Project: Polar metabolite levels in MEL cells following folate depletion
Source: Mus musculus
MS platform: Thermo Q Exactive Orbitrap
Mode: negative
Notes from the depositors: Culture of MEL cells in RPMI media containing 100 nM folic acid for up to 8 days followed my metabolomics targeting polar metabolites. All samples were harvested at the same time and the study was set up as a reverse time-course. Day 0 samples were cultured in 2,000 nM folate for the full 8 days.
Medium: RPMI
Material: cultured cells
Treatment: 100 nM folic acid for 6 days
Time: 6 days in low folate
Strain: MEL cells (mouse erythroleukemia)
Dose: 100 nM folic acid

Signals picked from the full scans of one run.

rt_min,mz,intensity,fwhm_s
1.67,353.344,8.3e4,13
1.67,562.523,6.4e4,7
1.67,395.391,6.3e4,11
1.67,890.561,5.7e4,9
1.67,508.475,4.7e4,9
1.67,84.950,4.2e4,10
1.67,872.547,4.0e4,7
1.69,367.360,3.8e5,13
1.69,790.530,3.5e5,13
1.69,536.506,2.7e5,13
1.69,806.561,2.3e5,20
1.69,840.547,2.1e5,14
1.69,870.593,2.1e5,14
1.69,816.546,2.1e5,14
1.69,309.281,2.1e5,11
1.69,788.526,2.0e5,14
1.69,854.599,2.0e5,11
1.69,894.593,1.9e5,13
1.69,832.576,1.6e5,14
1.69,830.597,1.3e5,14
1.69,778.531,1.3e5,14
1.69,832.612,1.2e5,32
1.69,307.265,1.1e5,13
1.69,645.454,1.0e5,14
1.69,742.544,1.0e5,16
1.69,689.480,8.1e4,11
1.69,804.546,8.0e4,16
1.69,852.584,7.8e4,14
1.69,826.566,7.3e4,14
1.69,663.464,6.7e4,7
1.69,509.290,6.6e4,14
1.69,297.281,6.4e4,7
1.69,445.370,6.3e4,9
1.69,555.276,5.8e4,10
1.69,351.328,5.4e4,6
1.69,91.176,5.2e4,14
1.69,88.062,5.0e4,10
1.69,838.532,4.7e4,9
1.69,84.949,3.9e4,6
1.71,343.323,4.6e5,11
1.71,303.234,4.5e5,11
1.71,313.079,4.0e5,14
1.71,806.598,3.8e5,29
1.71,327.234,2.9e5,11
1.71,778.567,2.6e5,17
1.71,279.234,2.3e5,16
1.71,329.250,1.8e5,11
1.71,828.581,1.5e5,14
1.71,298.157,1.4e5,10
1.71,714.514,1.2e5,14
1.71,311.100,1.1e5,10
1.71,716.529,9.6e4,29
1.71,314.079,9.5e4,10
1.71,417.360,8.6e4,11
1.71,699.500,8.1e4,23
1.71,780.546,7.8e4,13
1.71,295.265,7.7e4,9
1.71,305.217,7.2e4,10
1.71,814.529,6.1e4,9
1.71,802.568,5.7e4,6
1.71,571.168,5.2e4,11
1.71,373.298,4.1e4,7
1.74,389.329,3.1e5,14
1.74,267.234,2.7e5,16
1.74,750.551,2.4e5,19
1.74,804.583,2.1e5,19
1.74,644.603,1.9e5,17
1.74,305.249,1.7e5,11
1.74,301.218,1.6e5,11
1.74,388.157,1.6e5,16
1.74,646.618,1.3e5,16
1.74,435.959,1.2e5,9
1.74,291.201,1.2e5,10
1.74,763.568,9.0e4,26
1.74,700.534,7.8e4,30
1.74,688.498,7.6e4,29
1.74,776.561,7.1e4,23
1.74,313.276,6.9e4,11
1.74,483.275,6.7e4,9
1.74,834.590,6.6e4,22
1.74,698.518,6.5e4,14
1.74,359.282,5.2e4,10
1.74,554.291,5.1e4,7
1.76,361.134,3.4e5,10
1.76,390.241,2.2e5,11
1.76,277.184,2.0e5,11
1.76,242.221,1.4e5,16
1.76,415.344,1.3e5,11
1.76,343.172,1.0e5,11
1.76,335.118,9.6e4,7
1.76,436.246,8.7e4,14
1.76,309.102,8.6e4,7
1.76,618.587,6.2e4,13
1.76,301.167,5.1e4,9
1.76,530.290,5.0e4,11
1.76,413.240,4.2e4,9
1.79,528.275,2.0e5,17
1.79,280.953,1.9e5,7
1.79,297.244,1.6e5,17
1.79,218.987,1.1e5,9
